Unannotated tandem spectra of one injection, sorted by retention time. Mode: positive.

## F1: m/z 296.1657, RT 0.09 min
296.164 100 / 279.145 31 / 279.128 13 /
251.148 9 / 240.083 8 / 166.008 17 /
103.036 8 / 87.040 5

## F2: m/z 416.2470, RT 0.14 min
416.241 14 / 399.231 13 / 371.228 4 /
337.888 5 / 319.280 3 / 311.936 3 /
295.959 5 / 257.962 14 / 256.973 7 /
231.935 3 / 208.006 2 / 180.981 2 /
133.093 3 / 88.112 100

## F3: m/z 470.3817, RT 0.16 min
470.382 100 / 365.993 5 / 289.950 12 /
217.932 11

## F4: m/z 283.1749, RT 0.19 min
241.084 9 / 240.867 9 / 227.074 24 /
223.073 33 / 223.001 12 / 204.931 11 /
196.129 11 / 182.079 11 / 180.938 13 /
171.014 17 / 163.020 89 / 162.981 42 /
114.958 50 / 102.965 100

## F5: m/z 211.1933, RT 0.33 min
165.085 2 / 151.064 7 / 88.109 100

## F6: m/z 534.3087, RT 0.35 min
286.968 21 / 114.896 40 / 112.896 100

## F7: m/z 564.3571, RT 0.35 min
564.363 65 / 482.045 30 / 481.927 90 /
465.969 29 / 383.950 27 / 316.915 67 /
301.947 100 / 300.947 86 / 234.924 21 /
219.955 35 / 218.944 20 / 202.972 24 /
136.939 95 / 112.895 37

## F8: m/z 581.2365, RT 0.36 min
581.245 43 / 498.895 34 / 482.924 100 /
400.929 23 / 318.920 65 / 316.922 35 /
302.941 46 / 300.944 30 / 276.901 25 /
236.915 30 / 220.942 32 / 218.942 35 /
138.939 36 / 136.939 46

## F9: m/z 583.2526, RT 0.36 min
583.255 100 / 484.925 5 / 418.976 5 /
382.946 4 / 318.924 8 / 316.925 6 /
302.943 4 / 299.140 8 / 297.123 15 /
222.987 5 / 220.934 4 / 138.938 5 /
114.893 5 / 112.895 4

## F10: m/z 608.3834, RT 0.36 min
526.245 65 / 510.771 24 / 510.285 6 /
510.252 100 / 510.186 6 / 509.940 24 /
427.926 27 / 292.869 74 / 292.034 27 /
218.946 23 / 112.889 11

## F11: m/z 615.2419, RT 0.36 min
615.247 100 / 516.841 56 / 450.999 21 /
336.886 58 / 334.898 20 / 318.909 24 /
316.920 28 / 307.016 41 / 294.868 25 /
278.893 22 / 270.831 28 / 269.000 25 /
236.919 26 / 112.897 30

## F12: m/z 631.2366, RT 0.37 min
548.961 68 / 532.885 43 / 532.839 42 /
532.814 58 / 466.950 100 / 464.967 51 /
302.944 64 / 294.868 71 / 292.873 99 /
284.968 73 / 270.832 44 / 236.916 45 /
220.946 73 / 112.893 42

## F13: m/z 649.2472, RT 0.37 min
649.251 68 / 628.805 27 / 586.807 34 /
551.232 25 / 551.106 50 / 551.005 33 /
550.848 100 / 452.810 34 / 387.102 66 /
354.967 27 / 316.911 32 / 299.133 28 /
294.869 43 / 136.940 29

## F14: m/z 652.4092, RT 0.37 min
570.849 10 / 554.864 50 / 554.841 37 /
496.894 9 / 472.857 30 / 456.892 30 /
456.866 13 / 374.043 8 / 316.914 12 /
308.017 9 / 292.873 100 / 234.919 14 /
218.947 14 / 136.943 15

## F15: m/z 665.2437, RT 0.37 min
604.933 100 / 586.844 49 / 500.901 68 /
496.892 45 / 488.827 45 / 485.066 77 /
482.924 50 / 387.102 60 / 387.039 90 /
318.922 54 / 315.142 72 / 302.952 44 /
234.919 58 / 136.943 96

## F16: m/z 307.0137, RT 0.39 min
307.017 100 / 166.953 13 / 150.976 2

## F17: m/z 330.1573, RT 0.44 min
330.159 100 / 313.138 25 / 295.224 29 /
277.214 14 / 231.987 4 / 150.091 3 /
149.020 32 / 91.049 3

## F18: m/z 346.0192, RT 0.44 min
346.020 100 / 302.032 15 / 284.022 12 /
258.043 2 / 240.030 3 / 214.052 7 /
196.036 5 / 176.989 2 / 154.027 3 /
143.021 2 / 115.120 3 / 99.095 2 /
98.985 3 / 72.087 2

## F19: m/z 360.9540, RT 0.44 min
360.956 100 / 316.963 5 / 278.951 14 /
180.963 10 / 136.976 8 / 136.940 2

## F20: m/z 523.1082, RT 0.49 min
523.109 5 / 425.134 100

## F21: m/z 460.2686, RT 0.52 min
460.270 100 / 415.214 3 / 415.201 13 /
400.038 10 / 281.138 8 / 119.088 18 /
74.099 3

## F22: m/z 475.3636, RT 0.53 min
475.366 100 / 473.849 1 / 415.211 1 /
376.261 57 / 375.060 1 / 363.164 1 /
302.185 3 / 293.183 2 / 292.206 1 /
100.114 5 / 89.115 1 / 88.114 4 /
88.079 1

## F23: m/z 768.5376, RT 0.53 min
768.538 16 / 751.509 10 / 393.287 48 /
376.261 100

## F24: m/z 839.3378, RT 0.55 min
839.345 21 / 464.368 26 / 463.364 38 /
453.168 100 / 425.137 28 / 88.113 1

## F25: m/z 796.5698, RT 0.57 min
796.564 8 / 454.170 2 / 425.135 1 /
421.318 100 / 421.242 6 / 414.216 10 /
410.163 62 / 409.162 66 / 398.243 7 /
387.182 4 / 382.272 4 / 376.261 40 /
209.127 1

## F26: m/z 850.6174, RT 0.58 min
850.613 21 / 790.455 11 / 789.456 2 /
475.363 100 / 474.233 2 / 415.210 5 /
414.219 3 / 414.204 3 / 376.257 12 /
100.112 2

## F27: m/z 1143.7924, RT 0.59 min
1143.793 17 / 768.540 71 / 751.511 26 /
393.286 100 / 376.260 64

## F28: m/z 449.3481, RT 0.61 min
449.350 100 / 432.229 4 / 376.258 14 /
74.099 5

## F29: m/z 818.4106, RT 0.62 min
818.415 62 / 432.257 3 / 432.234 47 /
415.212 100 / 415.191 3 / 404.218 10 /
404.207 6 / 387.180 22 / 119.087 12 /
105.069 6

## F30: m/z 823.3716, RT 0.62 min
823.372 32 / 453.164 2 / 437.196 100 /
409.203 3 / 409.160 20

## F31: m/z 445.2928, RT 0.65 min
445.295 100 / 428.298 20 / 399.298 2 /
346.019 6 / 316.179 6 / 296.998 6 /
271.200 35 / 253.194 17 / 224.106 7 /
194.117 3 / 147.117 4 / 59.072 8 /
59.064 36

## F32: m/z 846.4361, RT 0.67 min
846.440 38 / 432.238 44 / 415.211 100 /
397.220 1 / 397.205 1 / 295.120 1 /
281.142 4 / 281.128 1 / 135.082 2 /
119.084 9

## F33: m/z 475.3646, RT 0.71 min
475.364 100 / 458.241 1 / 458.206 1 /
416.213 3 / 415.222 2 / 414.962 2 /
376.260 53 / 293.196 1 / 209.129 2 /
119.087 2 / 100.112 3 / 88.114 1 /
83.087 1 / 59.062 3

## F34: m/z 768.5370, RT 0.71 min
768.529 31 / 751.536 1 / 751.515 11 /
454.167 8 / 453.170 6 / 393.286 64 /
376.261 100

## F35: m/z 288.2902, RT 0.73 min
288.291 100 / 271.226 28 / 271.193 4 /
253.218 50 / 235.205 15 / 225.221 3 /
217.194 10 / 214.251 4 / 211.171 4 /
207.210 4 / 149.058 5 / 147.119 5 /
109.101 4 / 95.088 4

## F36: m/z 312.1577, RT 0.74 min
295.223 16 / 295.179 14 / 277.217 20 /
239.146 11 / 227.069 100 / 199.074 19 /
197.060 25 / 183.103 17 / 169.063 53 /
164.109 9 / 161.061 10 / 141.070 51 /
115.053 13 / 112.077 14

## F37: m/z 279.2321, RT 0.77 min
279.232 3 / 261.219 1 / 219.090 18 /
219.056 19 / 219.018 3 / 205.086 3 /
201.048 17 / 173.053 2 / 159.033 74 /
158.997 41 / 149.024 15 / 99.010 2 /
98.976 100 / 54.988 3

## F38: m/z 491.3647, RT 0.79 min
491.361 100 / 473.367 2 / 431.315 1 /
431.130 1 / 392.275 4 / 392.252 31 /
374.255 12 / 374.236 4 / 308.220 3 /
308.195 10 / 307.218 2 / 207.109 2 /
116.144 1 / 59.067 1

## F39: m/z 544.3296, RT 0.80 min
527.405 21 / 509.378 14 / 509.334 28 /
484.127 64 / 469.103 20 / 440.128 26 /
425.103 100 / 423.929 25 / 227.076 9 /
135.084 14 / 88.118 6 / 88.111 23

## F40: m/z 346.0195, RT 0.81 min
346.021 100 / 328.999 29 / 302.023 3 /
284.022 12 / 253.007 2 / 214.053 7 /
196.038 4 / 194.024 3 / 176.987 3 /
174.989 10 / 166.029 3 / 157.092 2 /
126.982 3 / 98.984 9

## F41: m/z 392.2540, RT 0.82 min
392.258 100 / 374.244 33 / 332.029 12 /
308.192 25 / 272.938 5 / 271.943 26 /
207.116 3 / 149.026 8 / 57.076 6

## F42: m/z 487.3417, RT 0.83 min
487.337 100 / 83.095 3

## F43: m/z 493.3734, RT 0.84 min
476.301 62 / 476.278 31 / 102.129 100

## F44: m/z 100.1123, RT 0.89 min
100.115 96 / 83.087 95 / 58.068 3 /
55.057 100 / 53.052 4 / 53.045 2 /
53.040 2

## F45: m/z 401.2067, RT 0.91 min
401.211 100 / 384.283 42 / 296.956 74 /
272.169 12 / 59.068 8 / 59.059 5

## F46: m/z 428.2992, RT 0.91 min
367.990 53 / 271.152 100 / 236.032 34 /
102.125 28 / 100.114 39 / 88.112 10

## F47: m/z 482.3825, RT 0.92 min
482.385 39 / 465.355 100 / 447.342 45 /
429.344 37 / 327.264 5 / 100.113 8

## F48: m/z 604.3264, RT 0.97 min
604.324 30 / 587.203 100 / 544.259 6 /
421.931 5 / 100.113 12

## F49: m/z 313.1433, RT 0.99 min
239.071 6 / 205.092 19 / 205.078 8 /
149.023 81 / 91.056 100 / 65.042 16

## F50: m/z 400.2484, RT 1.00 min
400.244 52 / 383.293 10 / 383.277 8 /
339.971 21 / 338.969 5 / 256.963 8 /
88.113 100

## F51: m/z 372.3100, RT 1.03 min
372.312 100 / 355.197 22 / 355.118 4 /
355.103 16 / 327.204 12 / 313.244 2 /
313.228 6 / 133.086 10 / 88.114 10 /
85.032 9 / 73.036 2 / 73.031 3 /
60.087 2 / 59.064 11

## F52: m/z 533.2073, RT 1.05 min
533.377 20 / 533.291 2 / 533.211 100 /
533.183 32

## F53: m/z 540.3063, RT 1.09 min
540.299 100 / 505.404 7 / 487.387 3 /
481.227 35 / 104.105 5

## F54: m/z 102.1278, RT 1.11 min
102.130 100 / 60.084 17 / 60.048 27 /
58.067 1 / 57.075 1 / 51.995 1

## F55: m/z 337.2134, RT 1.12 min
337.209 100 / 216.945 10 / 98.976 5 /
59.070 3 / 59.064 21

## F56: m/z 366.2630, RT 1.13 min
366.266 51 / 279.094 11 / 201.048 2 /
105.035 2 / 88.114 100 / 88.075 6

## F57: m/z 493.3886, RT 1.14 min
493.382 64 / 439.346 36 / 375.140 100 /
119.083 19

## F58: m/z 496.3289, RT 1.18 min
496.327 100 / 478.315 11 / 185.073 16 /
184.079 4 / 184.067 8

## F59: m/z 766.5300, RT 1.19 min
766.531 100 / 749.502 11 / 617.179 3 /
566.327 1 / 335.251 3 / 291.229 6 /
274.271 12 / 89.059 1

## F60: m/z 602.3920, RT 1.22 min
602.390 16 / 585.769 1 / 585.249 3 /
544.342 100 / 542.351 1 / 542.297 3 /
526.313 3 / 184.072 16 / 104.105 3

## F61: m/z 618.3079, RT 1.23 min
618.310 100 / 559.166 11 / 559.142 1 /
558.294 15 / 558.274 2 / 558.152 4 /
502.260 7 / 500.154 2 / 455.187 4 /
443.194 4 / 319.192 12 / 162.945 1 /
118.918 1 / 104.106 4

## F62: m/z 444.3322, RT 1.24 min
444.327 100 / 427.307 45 / 315.185 52 /
279.968 4 / 121.064 6

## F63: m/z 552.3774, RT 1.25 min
535.403 10 / 494.330 100 / 480.191 13 /
320.199 5 / 184.071 12 / 104.106 4

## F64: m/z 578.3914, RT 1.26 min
578.394 16 / 520.342 100 / 518.692 1 /
502.330 6 / 184.074 16 / 104.107 3

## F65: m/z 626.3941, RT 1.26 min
626.391 22 / 568.342 100 / 566.267 4 /
550.339 7 / 550.311 2 / 544.311 2 /
461.204 2 / 346.068 4 / 184.071 7 /
104.108 5

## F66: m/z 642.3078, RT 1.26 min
642.305 100 / 582.289 35 / 582.249 3 /
526.260 14 / 523.206 6 / 479.191 5 /
479.176 5 / 343.199 9 / 343.187 5 /
240.100 4 / 162.942 3 / 104.111 6

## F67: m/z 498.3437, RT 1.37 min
498.347 100 / 480.331 5 / 463.109 1 /
385.002 2 / 372.975 5 / 186.077 8 /
185.075 15 / 184.073 28 / 127.003 1 /
125.007 1 / 125.002 1 / 86.096 2

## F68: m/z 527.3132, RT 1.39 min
527.312 100 / 510.294 4 / 509.292 5 /
509.275 2 / 468.282 24 / 467.256 3 /
386.278 12 / 286.942 2 / 184.072 7 /
104.109 2 / 104.104 3 / 95.090 2 /
86.098 4 / 59.062 3

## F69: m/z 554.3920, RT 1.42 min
554.391 16 / 496.418 1 / 496.382 2 /
496.339 100 / 478.347 2 / 478.324 4 /
313.266 2 / 184.073 42

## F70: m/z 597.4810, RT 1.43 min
597.476 100 / 537.296 6 / 537.182 5 /
535.291 27 / 513.193 5 / 498.347 6 /
497.346 7 / 496.341 81 / 478.331 6 /
478.261 5 / 240.102 7 / 184.071 17 /
104.110 11 / 59.065 11

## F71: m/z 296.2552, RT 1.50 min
279.157 26 / 279.138 15 / 254.153 29 /
236.045 12 / 212.139 34 / 205.088 19 /
177.108 30 / 175.104 14 / 166.009 38 /
149.022 100 / 133.090 24 / 103.042 16 /
88.082 26 / 87.052 17

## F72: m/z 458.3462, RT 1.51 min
441.328 100 / 315.186 28 / 291.233 7 /
281.256 5 / 217.182 4 / 121.072 6

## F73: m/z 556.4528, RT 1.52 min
556.452 50 / 539.433 31 / 526.799 7 /
526.305 58 / 521.420 99 / 503.412 22 /
498.350 100 / 497.358 8 / 497.342 13 /
415.289 10 / 379.290 10 / 371.229 11 /
184.076 9 / 104.109 7

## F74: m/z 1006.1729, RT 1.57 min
1006.170 100 / 998.706 10 / 998.683 32 /
997.688 95 / 991.682 13 / 991.644 11 /
518.324 83 / 503.366 6 / 502.355 10 /
496.341 12 / 496.329 28 / 459.251 28 /
184.078 8 / 104.107 6

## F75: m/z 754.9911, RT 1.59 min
754.988 50 / 519.328 16 / 518.322 100 /
496.341 52 / 478.339 26 / 459.245 15 /
386.066 3 / 184.072 11 / 146.983 2 /
104.108 7

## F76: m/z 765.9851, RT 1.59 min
765.996 60 / 519.339 10 / 518.326 100 /
459.250 43 / 104.107 5

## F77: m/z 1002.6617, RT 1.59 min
1002.658 100 / 991.671 19 / 755.018 3 /
534.296 2 / 518.317 5 / 510.353 2 /
497.339 1 / 496.336 9 / 478.333 2 /
478.308 1 / 459.241 1 / 184.069 1 /
104.108 1

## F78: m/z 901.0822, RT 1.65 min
901.088 100 / 880.173 8 / 845.410 21 /
773.978 31 / 518.320 41 / 496.326 27 /
104.109 7 / 104.101 3

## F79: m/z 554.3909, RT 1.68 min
554.394 14 / 496.340 100 / 478.330 8 /
184.073 12 / 104.108 3

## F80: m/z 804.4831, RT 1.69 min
774.467 91 / 744.358 20 / 544.344 38 /
519.326 9 / 518.347 47 / 518.318 100 /
518.308 33 / 459.251 70 / 184.079 6 /
104.108 36

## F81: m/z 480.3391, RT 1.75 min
462.301 61 / 419.272 2 / 419.260 7 /
359.955 4 / 339.293 100 / 308.297 19 /
265.245 5 / 184.067 15 / 104.109 5

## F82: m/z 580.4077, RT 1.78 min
580.409 18 / 522.357 100 / 504.347 6 /
184.073 11 / 104.107 2

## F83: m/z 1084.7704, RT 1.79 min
1084.776 60 / 563.349 1 / 563.308 1 /
562.320 2 / 561.329 1 / 545.347 3 /
544.338 100 / 522.352 2 / 485.267 9

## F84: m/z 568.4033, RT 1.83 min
568.407 21 / 533.432 2 / 510.358 100 /
509.264 12 / 508.289 1 / 507.217 2 /
492.337 2 / 465.225 1 / 448.286 1 /
363.296 1 / 184.073 24 / 125.002 1 /
104.107 3

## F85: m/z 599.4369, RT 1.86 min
599.437 64 / 512.355 2 / 477.199 1 /
319.196 100

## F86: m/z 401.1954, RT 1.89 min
401.201 100 / 384.280 24 / 341.099 8 /
272.164 5 / 271.154 5 / 136.926 8 /
88.112 2

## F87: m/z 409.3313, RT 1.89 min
409.334 100 / 391.314 4 / 348.986 2 /
320.191 2 / 307.232 7 / 293.209 2 /
265.186 10 / 195.099 3 / 191.111 2 /
177.089 6 / 165.091 6 / 163.072 3 /
151.080 4 / 85.101 3

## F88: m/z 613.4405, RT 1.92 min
613.445 100 / 596.496 15 / 578.512 7 /
578.484 36 / 578.445 3 / 577.480 6 /
577.451 3 / 560.473 3 / 559.475 3 /
554.289 7 / 542.458 4 / 469.278 3 /
424.377 4 / 358.065 3

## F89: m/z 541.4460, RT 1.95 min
541.447 20 / 524.335 19 / 523.437 31 /
506.455 11 / 505.424 42 / 483.363 100 /
482.365 18 / 481.158 22 / 393.166 35 /
272.163 11 / 184.073 27 / 104.109 12

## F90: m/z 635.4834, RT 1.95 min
635.478 100 / 618.185 7 / 575.297 17 /
548.376 25 / 519.258 6 / 100.111 3

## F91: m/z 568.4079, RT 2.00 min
568.408 15 / 510.357 100 / 492.347 5 /
184.073 16 / 104.108 2

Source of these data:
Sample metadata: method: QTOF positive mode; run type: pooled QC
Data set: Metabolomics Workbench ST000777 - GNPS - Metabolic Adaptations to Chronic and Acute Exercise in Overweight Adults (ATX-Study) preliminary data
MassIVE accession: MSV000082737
